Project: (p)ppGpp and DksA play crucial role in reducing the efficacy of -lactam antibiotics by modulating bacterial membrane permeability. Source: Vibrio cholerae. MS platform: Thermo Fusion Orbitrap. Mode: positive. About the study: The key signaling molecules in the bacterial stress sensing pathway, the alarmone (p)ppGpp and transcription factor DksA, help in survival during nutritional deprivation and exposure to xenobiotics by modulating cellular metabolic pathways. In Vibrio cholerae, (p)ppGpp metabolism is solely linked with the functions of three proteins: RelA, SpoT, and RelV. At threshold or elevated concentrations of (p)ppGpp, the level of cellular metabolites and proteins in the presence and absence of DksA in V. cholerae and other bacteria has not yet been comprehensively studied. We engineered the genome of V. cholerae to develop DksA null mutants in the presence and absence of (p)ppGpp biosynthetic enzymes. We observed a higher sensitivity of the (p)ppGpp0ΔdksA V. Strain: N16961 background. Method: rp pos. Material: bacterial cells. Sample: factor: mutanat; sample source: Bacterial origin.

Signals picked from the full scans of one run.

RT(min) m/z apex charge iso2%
0.52 132.1496 9.9e4 - -
0.55 119.0191 8.7e5 1 15
0.55 72.0810 7.6e5 - -
0.55 105.0035 7.3e5 1 15
0.55 89.1075 6.8e5 - -
0.55 84.9599 5.9e5 - -
0.55 102.9705 5.0e5 - -
0.55 86.9929 4.6e5 - -
0.55 132.9983 4.1e5 - -
0.55 101.0085 3.6e5 - -
0.55 148.9758 3.2e5 - -
0.55 133.0347 2.7e5 - -
0.55 116.9860 2.5e5 - -
0.55 147.0139 2.4e5 - -
0.55 130.9653 1.9e5 - -
0.55 285.1911 1.7e5 - -
0.55 151.0088 1.4e5 - -
0.55 301.1687 8.9e4 - -
0.55 134.9965 7.9e4 - -
0.55 145.0346 7.6e4 - -
0.55 162.9914 6.8e4 - -
0.55 125.9863 5.3e4 - -
0.57 147.1129 1.2e5 - -
0.57 191.1390 5.5e4 - -
0.60 239.1982 1.7e6 1 -
0.60 90.9768 1.7e6 - -
0.60 158.9641 1.4e6 - -
0.60 297.2400 3.6e5 1 -
0.60 467.1019 2.7e5 1 19
0.60 283.2244 1.8e5 1 -
0.60 393.0831 1.5e5 - -
0.60 155.0679 1.5e5 - -
0.60 136.0733 1.3e5 - -
0.60 309.2036 1.1e5 - -
0.60 161.0937 9.5e4 - -
0.60 255.1567 8.7e4 - -
0.60 141.0889 7.6e4 - -
0.63 216.9227 2.3e6 - -
0.63 255.1720 8.8e4 - -
0.63 313.2140 5.2e4 - -
